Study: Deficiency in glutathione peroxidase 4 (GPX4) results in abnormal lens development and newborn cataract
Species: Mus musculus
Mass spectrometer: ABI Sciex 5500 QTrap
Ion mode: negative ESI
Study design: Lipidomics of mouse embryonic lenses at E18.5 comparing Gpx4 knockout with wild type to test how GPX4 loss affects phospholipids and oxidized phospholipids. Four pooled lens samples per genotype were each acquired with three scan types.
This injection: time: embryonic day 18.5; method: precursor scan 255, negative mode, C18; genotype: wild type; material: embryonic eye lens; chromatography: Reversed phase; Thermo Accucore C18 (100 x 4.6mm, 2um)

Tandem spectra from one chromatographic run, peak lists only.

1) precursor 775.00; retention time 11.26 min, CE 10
734.88[100]
774.82[66]
715.33[61]
754.97[53]
554.87[45]
550.88[44]
400.99[42]
552.90[39]
253.21[35]
456.96[34]
714.87[34]
476.96[30]
590.87[30]
444.85[29]
466.96[29]
559.02[24]
376.98[23]
411.05[23]
404.93[22]
470.92[22]
528.96[22]
566.85[22]

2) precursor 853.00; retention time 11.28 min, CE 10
684.91[100]
852.83[81]
812.96[77]
688.87[58]
562.90[43]
668.95[42]
832.84[41]
412.96[38]
638.94[38]
313.03[35]
584.95[34]
652.89[34]
552.83[32]
565.03[32]
628.97[32]
792.86[32]
788.90[31]
537.02[30]
704.82[30]
334.95[28]
575.05[28]
590.92[28]

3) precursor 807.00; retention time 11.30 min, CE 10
806.83[100]
786.92[67]
766.84[61]
582.86[58]
428.94[47]
405.80[41]
538.83[40]
642.92[39]
556.95[36]
602.83[36]
646.90[35]
422.95[32]
612.90[32]
358.94[31]
522.84[29]
658.85[28]
298.96[27]
501.09[26]
502.94[26]
576.96[26]
606.86[26]
334.97[25]

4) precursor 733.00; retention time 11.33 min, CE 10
732.91[100]
652.91[44]
508.91[43]
612.94[42]
712.88[39]
488.94[33]
572.88[31]
672.89[31]
548.92[31]
524.89[30]
468.95[28]
632.88[26]
464.94[24]
592.95[24]
692.89[24]
444.92[23]
396.97[23]
526.86[23]
528.87[21]
673.35[21]
335.18[20]
408.97[20]

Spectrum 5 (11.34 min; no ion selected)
339.27[100]
804.11[58]
358.92[27]
322.30[26]
512.25[23]
779.08[21]
723.21[19]
354.25[16]
716.33[15]
315.00[11]
346.17[11]
418.18[11]
403.83[10]
368.00[9]
436.00[9]
531.67[9]
557.76[7]
572.40[7]
773.33[7]
388.60[6]
750.60[6]
835.88[6]

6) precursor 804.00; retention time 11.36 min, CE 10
744.39[100]
783.90[48]
804.06[29]
743.91[24]
619.95[22]
744.07[22]
639.86[21]
486.84[20]
351.00[18]
703.90[17]
599.89[16]
514.00[16]
679.89[16]
391.07[15]
480.82[14]
452.87[13]
506.30[13]
535.89[13]
587.87[13]
683.83[13]
385.88[12]
506.00[12]

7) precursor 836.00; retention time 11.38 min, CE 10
836.33[100]
417.17[22]
391.12[13]
418.20[11]
835.79[8]
392.13[7]
580.20[6]
554.08[6]
579.21[5]
637.85[5]
631.91[4]
691.97[4]
415.98[4]
552.95[3]
420.16[3]
553.19[3]
597.17[3]
365.00[3]
378.15[3]
437.11[3]
255.26[2]
606.96[2]

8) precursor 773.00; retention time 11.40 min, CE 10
772.82[100]
548.89[89]
588.97[87]
528.92[73]
344.99[68]
672.90[66]
608.90[64]
568.88[61]
692.89[61]
712.86[54]
732.90[53]
524.91[51]
508.95[49]
612.98[49]
628.96[48]
438.91[47]
624.88[46]
510.93[45]
572.92[44]
752.86[43]
432.99[40]
580.90[38]

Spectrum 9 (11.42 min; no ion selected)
358.94[100]
836.40[38]
408.30[36]
777.19[26]
804.35[23]
387.83[21]
380.62[20]
821.00[19]
338.96[16]
371.83[10]
402.57[10]
623.57[10]
762.82[10]
353.40[6]
450.60[6]
472.71[6]
533.60[6]
539.60[6]
551.12[6]
302.50[4]
397.20[4]

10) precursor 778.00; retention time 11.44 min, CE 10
777.94[100]
737.94[57]
657.92[56]
481.06[40]
553.90[40]
573.90[40]
417.94[38]
757.80[37]
633.92[35]
717.90[34]
718.45[33]
677.89[32]
527.89[31]
473.91[30]
523.01[28]
529.83[28]
444.95[27]
490.09[27]
340.90[25]
613.88[25]
366.94[24]
359.01[23]

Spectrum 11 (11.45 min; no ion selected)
357.67[100]
748.33[69]
341.28[62]
850.38[36]
613.00[33]
397.25[23]
426.69[22]
404.00[20]
302.25[19]
445.00[19]
320.75[17]
449.83[16]
465.83[16]
567.43[16]
346.75[12]
368.75[12]
435.80[12]
573.00[12]
779.88[9]
337.90[8]
774.85[8]
516.50[3]

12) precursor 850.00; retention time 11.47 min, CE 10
445.95[100]
396.07[97]
574.05[94]
303.19[89]
489.90[75]
601.91[72]
701.98[72]
605.88[69]
442.10[67]
473.90[67]
809.82[67]
533.93[64]
665.90[64]
101.03[61]
356.00[58]
639.85[58]
406.90[56]
625.82[56]
453.05[50]
649.97[47]
365.96[44]
566.00[44]

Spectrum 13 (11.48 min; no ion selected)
358.88[100]
427.11[100]
470.00[92]
675.40[81]
341.27[73]
763.26[65]
800.00[62]
716.18[54]
779.70[54]
492.00[46]
723.78[42]
449.18[38]
750.08[35]
775.82[35]
394.00[31]
806.20[31]
352.00[23]
398.71[23]
405.40[23]
534.60[23]
552.60[23]
825.71[12]

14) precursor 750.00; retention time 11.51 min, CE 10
749.91[100]
729.92[42]
689.86[35]
565.98[30]
505.91[29]
304.29[27]
367.05[25]
508.07[25]
585.83[25]
421.89[20]
609.80[19]
669.85[19]
413.00[18]
625.88[18]
362.02[17]
521.99[17]
590.00[17]
388.04[16]
453.83[16]
563.85[15]
689.40[15]
467.91[14]

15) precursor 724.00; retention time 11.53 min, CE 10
723.90[100]
303.18[52]
623.88[51]
703.88[46]
455.91[44]
499.92[42]
643.93[42]
467.99[38]
356.40[36]
583.86[36]
346.95[34]
485.95[33]
683.91[33]
325.12[32]
392.29[32]
366.95[31]
445.95[31]
579.92[31]
519.93[30]
663.87[30]
449.90[29]
409.96[28]

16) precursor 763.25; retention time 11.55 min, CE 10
703.41[100]
453.21[60]
256.18[50]
328.26[48]
763.34[44]
452.24[41]
762.91[35]
327.20[34]
703.75[25]
409.03[20]
536.96[19]
702.90[19]
410.93[18]
458.95[18]
654.89[18]
662.92[18]
329.19[17]
431.05[17]
255.20[16]
385.04[15]
402.91[15]
414.91[15]

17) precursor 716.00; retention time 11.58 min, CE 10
715.89[100]
675.87[31]
655.85[25]
511.93[24]
615.90[24]
595.91[22]
451.94[21]
571.93[20]
330.02[20]
472.01[20]
491.92[19]
301.05[16]
417.96[16]
635.87[15]
463.93[15]
551.91[15]
569.88[15]
433.93[14]
695.85[14]
556.00[14]
531.97[13]
467.92[13]

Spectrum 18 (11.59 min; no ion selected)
762.87[100]
673.77[18]
747.65[16]
775.02[12]
851.07[8]
358.83[8]
381.13[4]
723.13[4]
467.54[4]
342.23[3]
800.30[3]
715.17[3]
805.75[3]

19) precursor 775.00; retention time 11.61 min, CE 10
550.89[100]
634.94[65]
694.85[65]
528.90[59]
530.94[48]
754.87[43]
774.87[42]
714.82[41]
630.86[34]
590.89[33]
300.95[27]
510.92[27]
514.93[27]
476.97[26]
317.05[24]
438.89[23]
409.15[22]
490.88[21]
330.93[20]
406.89[20]
470.94[20]
610.88[20]

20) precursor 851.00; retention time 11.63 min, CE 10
851.05[100]
377.07[93]
255.24[82]
327.20[80]
556.90[71]
791.45[65]
704.80[64]
626.91[55]
646.86[55]
546.92[51]
527.00[49]
622.90[49]
770.86[49]
538.93[47]
566.89[45]
344.94[44]
562.92[44]
414.94[42]
468.92[42]
464.87[40]
560.89[40]
340.96[36]

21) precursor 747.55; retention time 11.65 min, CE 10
747.36[100]
391.15[27]
281.24[26]
255.25[24]
465.16[12]
509.21[12]
483.24[11]
491.23[8]
417.14[4]
281.83[3]
437.02[3]
281.56[2]
378.99[1]
153.00[1]
303.19[1]
409.18[1]

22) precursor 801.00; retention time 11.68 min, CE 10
800.83[100]
596.91[71]
640.92[58]
365.01[46]
576.95[45]
594.91[44]
508.89[42]
740.92[42]
760.84[41]
676.91[38]
680.89[38]
556.92[38]
741.38[35]
301.05[33]
334.98[33]
600.84[32]
473.02[30]
482.97[30]
536.89[30]
636.84[30]
782.93[30]
616.94[28]

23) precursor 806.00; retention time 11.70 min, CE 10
805.93[100]
745.86[91]
409.17[81]
601.87[43]
329.17[42]
705.95[42]
365.03[41]
391.20[40]
523.89[38]
765.87[37]
462.11[36]
503.90[36]
622.00[36]
329.63[35]
572.95[33]
581.89[33]
509.93[31]
444.94[30]
497.90[30]
255.30[29]
470.20[29]
577.95[27]

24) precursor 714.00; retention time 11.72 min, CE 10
713.91[100]
352.92[61]
694.09[58]
633.99[43]
673.85[43]
480.98[39]
653.95[38]
313.15[34]
507.96[33]
393.05[29]
445.90[28]
553.94[27]
491.88[25]
593.89[25]
421.01[24]
614.04[23]
281.30[21]
469.99[21]
536.00[21]
409.82[18]
534.85[18]
573.85[18]

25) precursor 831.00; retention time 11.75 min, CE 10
830.86[100]
686.90[49]
790.90[46]
664.90[45]
710.88[43]
526.91[41]
606.90[39]
770.89[34]
666.89[33]
771.54[33]
650.84[32]
730.86[31]
566.98[30]
630.91[30]
620.89[29]
502.96[28]
423.00[28]
478.94[28]
604.85[27]
428.98[25]
494.91[25]
558.88[25]

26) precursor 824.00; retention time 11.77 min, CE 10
823.90[100]
803.90[94]
723.87[72]
783.94[70]
577.87[69]
599.92[69]
764.00[66]
439.94[62]
306.92[61]
311.17[58]
444.06[56]
744.00[48]
664.67[45]
301.08[44]
353.15[42]
405.07[41]
501.99[41]
382.00[38]
455.97[38]
580.83[38]
619.91[38]
496.95[36]

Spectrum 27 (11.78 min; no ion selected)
750.79[100]
827.05[77]
766.66[74]
575.00[70]
399.42[57]
777.11[56]
358.89[30]
716.08[29]
321.00[14]
657.00[13]
424.13[10]
805.00[10]
369.57[9]
532.11[6]
303.40[5]
383.40[5]
431.40[5]
740.60[5]
334.64[4]
343.36[4]
746.73[4]
355.00[3]

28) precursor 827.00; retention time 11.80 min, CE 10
303.23[100]
767.38[30]
304.25[30]
481.22[13]
826.87[12]
255.19[8]
480.20[8]
766.31[8]
305.22[7]
574.90[7]
602.90[6]
622.95[6]
667.05[6]
564.85[5]
583.00[5]
612.88[5]
642.95[5]
360.94[4]
552.88[4]
313.03[4]
490.90[4]
349.02[4]

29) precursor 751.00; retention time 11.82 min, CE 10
691.36[100]
255.25[59]
227.21[59]
750.92[31]
690.36[30]
564.89[23]
228.17[23]
443.02[22]
453.19[20]
370.95[20]
481.29[19]
527.02[19]
452.18[18]
586.90[17]
606.86[17]
730.92[16]
256.21[16]
481.08[16]
546.94[14]
394.98[13]
448.84[13]
362.80[12]

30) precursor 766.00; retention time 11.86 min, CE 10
303.24[100]
304.14[83]
303.49[63]
477.97[61]
305.18[34]
480.22[29]
479.18[17]
423.86[15]
447.82[15]
766.35[15]
716.31[12]
253.01[10]
255.19[10]
515.88[10]
501.92[5]

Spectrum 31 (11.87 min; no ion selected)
776.99[100]
750.76[94]
690.24[35]
716.95[28]
766.08[8]
738.67[8]
826.94[6]
662.82[5]
398.44[3]
340.79[3]
466.62[3]
378.69[2]

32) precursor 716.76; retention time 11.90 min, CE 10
255.26[100]
253.22[62]
716.42[38]
636.83[32]
227.19[26]
478.21[22]
716.84[16]
253.65[13]
442.83[13]
696.92[13]
281.17[10]
480.25[10]
331.04[8]
479.34[8]
391.05[7]
419.00[7]
676.95[7]
380.91[6]
432.91[6]
472.96[6]
254.17[5]
360.98[5]

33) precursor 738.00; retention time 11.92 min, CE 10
303.22[100]
452.18[19]
738.34[12]
255.23[5]
303.59[4]
482.30[4]
500.10[4]
593.85[4]
303.84[4]
473.96[3]
657.92[3]
400.95[3]
259.32[2]
403.88[2]
366.98[2]
737.96[2]

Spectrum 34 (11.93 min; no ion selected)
776.90[100]
750.92[41]
689.03[26]
716.69[24]
739.15[13]
662.36[4]
765.72[4]
447.00[3]
826.92[2]

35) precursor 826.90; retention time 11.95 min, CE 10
303.25[100]
766.35[22]
480.21[19]
304.30[12]
767.36[12]
255.25[6]
511.01[5]
591.00[4]
642.91[4]
560.85[3]
303.94[3]
436.89[3]
826.90[3]
496.98[3]
806.83[3]
488.98[2]
553.91[2]
570.96[2]
305.02[2]
562.83[2]
602.90[2]
514.96[2]

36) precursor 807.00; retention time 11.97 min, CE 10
806.87[100]
562.85[69]
786.85[47]
642.92[43]
375.00[40]
542.92[37]
602.89[36]
496.90[35]
622.90[34]
310.94[32]
646.85[32]
409.00[31]
377.00[30]
598.95[30]
540.89[29]
482.95[27]
502.90[26]
552.93[26]
682.96[25]
544.89[24]
706.91[24]
323.00[23]

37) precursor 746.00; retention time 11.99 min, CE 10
436.23[100]
418.20[43]
537.43[34]
745.92[34]
746.36[28]
395.96[28]
327.29[25]
699.40[21]
538.40[19]
685.86[19]
725.90[19]
581.96[18]
346.05[17]
705.94[17]
375.25[16]
585.85[15]
665.85[15]
539.89[14]
602.06[14]
325.04[14]
479.97[13]
309.23[12]

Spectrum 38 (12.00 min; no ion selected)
776.67[100]
750.89[36]
689.79[32]
716.36[26]
788.95[17]
803.20[8]
740.43[5]
341.00[3]
826.70[3]
359.09[3]
767.08[2]
762.76[2]

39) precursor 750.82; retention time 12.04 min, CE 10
690.37[100]
255.29[41]
227.19[40]
452.18[32]
526.82[22]
480.23[8]
506.93[6]
571.97[6]

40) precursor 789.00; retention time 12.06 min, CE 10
768.88[100]
743.39[75]
788.87[54]
524.93[53]
255.31[51]
504.95[43]
564.92[42]
708.85[42]
544.94[37]
484.98[36]
281.24[35]
540.86[35]
770.85[33]
569.30[30]
496.95[27]
583.03[26]
642.95[26]
438.15[25]
553.25[25]
624.86[25]
668.96[25]
452.96[22]

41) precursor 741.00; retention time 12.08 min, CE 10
279.19[100]
281.23[66]
741.36[48]
620.90[41]
479.27[38]
360.99[37]
496.91[29]
282.30[28]
680.92[27]
280.21[23]
410.89[22]
432.90[22]
720.85[20]
536.89[19]
560.89[19]
528.95[16]
640.84[16]
418.95[15]
444.89[14]
452.88[14]
594.97[13]
408.88[12]

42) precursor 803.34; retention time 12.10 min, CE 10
743.38[100]
281.22[18]
282.17[18]
253.20[17]
255.25[16]
279.30[14]
256.18[10]
336.90[9]
478.16[8]
488.98[8]
504.07[7]
480.90[6]
742.35[6]
254.20[5]
506.01[4]
479.20[3]
484.98[3]
506.26[3]
514.93[3]
326.91[2]

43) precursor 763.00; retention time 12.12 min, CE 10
716.46[100]
405.30[37]
717.45[34]
406.23[28]
762.86[26]
339.04[24]
388.20[24]
558.93[22]
702.92[20]
518.92[20]
530.93[20]
598.86[20]
361.04[18]
315.08[17]
578.86[17]
723.00[17]
742.91[16]
421.85[16]
488.89[16]
504.88[16]
387.21[15]
538.84[15]

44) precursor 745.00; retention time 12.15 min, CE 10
744.91[100]
699.38[79]
540.93[62]
580.91[62]
704.83[57]
380.99[47]
500.93[46]
560.90[40]
472.99[38]
664.96[38]
724.95[38]
516.91[35]
476.95[35]
644.93[34]
376.95[32]
520.94[31]
458.95[30]
457.00[29]
576.95[27]
281.23[25]
369.01[25]
461.00[25]

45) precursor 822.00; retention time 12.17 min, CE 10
303.22[100]
536.22[29]
331.28[22]
490.24[16]
776.37[15]
466.00[10]
403.25[9]
420.05[8]
781.86[6]
259.20[4]
305.26[3]
401.34[3]
414.95[3]
821.78[3]
716.42[3]
518.30[2]
462.18[2]
472.11[2]

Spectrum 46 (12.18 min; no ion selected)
659.74[100]
776.59[74]
701.74[30]
613.77[27]
715.51[19]
750.72[18]
509.69[16]
765.51[14]
790.43[14]
803.08[12]
555.62[10]
675.22[10]
689.67[7]
741.79[7]
379.68[7]
567.74[5]
335.08[2]
321.67[2]
301.83[2]
595.53[2]
728.62[2]

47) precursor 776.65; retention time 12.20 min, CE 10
255.21[100]
716.42[66]
303.20[40]
301.17[37]
253.23[36]
304.17[27]
480.23[26]
302.20[22]
403.15[18]
478.20[18]
776.42[13]
329.20[13]
464.24[9]
219.08[9]
217.10[7]
379.05[7]
462.30[6]
281.19[5]
420.19[4]
218.09[4]
304.46[4]
404.30[4]

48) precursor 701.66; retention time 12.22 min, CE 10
281.44[100]
255.32[48]
701.98[22]
542.07[21]
701.37[21]
447.42[18]
390.85[13]
488.85[13]
425.95[12]
464.25[12]
465.27[10]
577.93[10]
253.27[9]
366.93[7]
322.26[6]
447.23[6]
701.53[3]

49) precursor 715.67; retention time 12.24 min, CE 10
715.46[100]
387.23[21]
255.22[7]
407.25[6]
254.25[6]
253.21[4]
387.56[4]
447.87[3]
532.04[3]
333.39[3]
298.02[3]
337.23[3]
363.30[3]
387.94[2]
655.88[2]
471.99[2]
695.99[2]
363.95[2]
367.98[2]
408.00[2]
426.89[2]
615.92[2]

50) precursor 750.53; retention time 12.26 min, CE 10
303.20[100]
464.22[80]
750.50[47]
690.36[41]
463.21[38]
255.21[28]
446.23[27]
304.25[23]
255.68[22]
480.25[21]
227.22[20]
329.26[18]
403.20[17]
305.18[17]
462.19[15]
304.82[14]
438.23[14]
437.17[11]
464.74[8]
750.88[8]
316.96[7]
259.43[7]

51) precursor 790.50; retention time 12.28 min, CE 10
283.24[100]
480.23[68]
327.24[60]
790.35[30]
329.24[14]
524.92[13]
303.16[10]
412.95[9]
463.01[9]
327.54[8]
436.30[8]
506.30[8]
524.15[6]
462.16[6]
790.76[5]
686.85[5]
309.21[4]
522.83[4]
303.32[4]
422.99[4]
526.33[4]
546.70[3]

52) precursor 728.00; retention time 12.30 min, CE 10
322.06[100]
302.23[38]
433.95[31]
708.15[31]
547.84[23]
691.49[23]
191.09[19]
379.17[8]

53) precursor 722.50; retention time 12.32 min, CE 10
303.26[100]
436.20[93]
722.40[20]
375.14[18]
418.23[15]
259.23[8]
642.87[6]
196.04[4]
418.83[3]
436.83[3]
538.92[3]
303.63[3]
382.83[3]
458.87[2]

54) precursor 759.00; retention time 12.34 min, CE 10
758.86[100]
554.88[83]
343.00[69]
450.99[68]
510.94[68]
598.84[65]
415.10[57]
573.03[52]
658.87[51]
713.43[51]
311.00[48]
698.88[48]
333.00[46]
514.97[46]
570.95[44]
594.91[44]
534.90[43]
538.81[43]
574.91[40]
305.05[39]
422.93[37]
388.94[36]

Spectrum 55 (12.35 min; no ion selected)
716.83[100]
776.96[15]
690.78[10]
740.43[9]
767.21[8]
339.23[8]
698.91[6]
802.22[5]
358.88[4]
624.91[4]
674.22[4]
428.57[3]
584.00[3]
613.88[3]
522.47[2]
537.26[2]
597.21[2]
301.22[2]
399.00[2]

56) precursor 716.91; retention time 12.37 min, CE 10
281.20[100]
255.21[73]
452.17[23]
716.89[16]
387.32[16]
452.98[13]
282.29[12]
388.22[10]
341.01[9]
490.90[8]
516.90[8]
556.88[8]
596.90[8]
696.86[7]
365.15[7]
256.30[6]
281.68[5]
304.94[5]
442.84[5]
553.93[5]
253.25[4]
636.89[4]

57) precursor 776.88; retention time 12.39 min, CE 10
331.22[100]
462.22[41]
255.30[23]
776.53[23]
253.19[21]
776.82[15]
503.16[12]
716.41[12]
502.04[11]
403.11[10]
466.35[10]
612.92[10]
452.94[9]
407.04[9]
444.90[8]
313.20[8]
329.34[7]
355.20[7]
412.98[7]
589.00[7]
591.03[7]
444.20[7]

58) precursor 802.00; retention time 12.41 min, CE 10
301.14[100]
801.61[73]
302.15[60]
742.43[40]
255.22[21]
677.85[13]
281.40[12]
485.94[11]
614.00[11]
345.15[10]
554.03[10]
741.84[10]
568.00[10]
279.23[9]
510.00[9]
236.22[8]
309.39[8]
478.20[8]
538.06[8]
721.96[8]
309.21[8]
610.00[8]

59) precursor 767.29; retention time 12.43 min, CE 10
303.22[100]
304.22[85]
480.18[23]
331.21[16]
767.36[15]
332.21[13]
481.19[12]
666.89[11]
283.25[9]
256.36[9]
284.27[8]
305.16[8]
306.26[8]
582.88[8]
337.10[6]
259.30[6]
304.70[5]
443.15[5]
260.18[4]
332.94[4]
562.97[4]
568.83[4]

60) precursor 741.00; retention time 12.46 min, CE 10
740.93[100]
572.97[50]
694.47[48]
432.89[42]
351.10[33]
576.96[33]
305.13[32]
452.94[32]
660.87[31]
446.88[29]
636.96[28]
534.90[27]
556.82[27]
412.95[26]
526.05[25]
700.84[24]
496.95[23]
680.86[22]
492.85[22]
384.95[21]
353.02[20]
720.85[20]
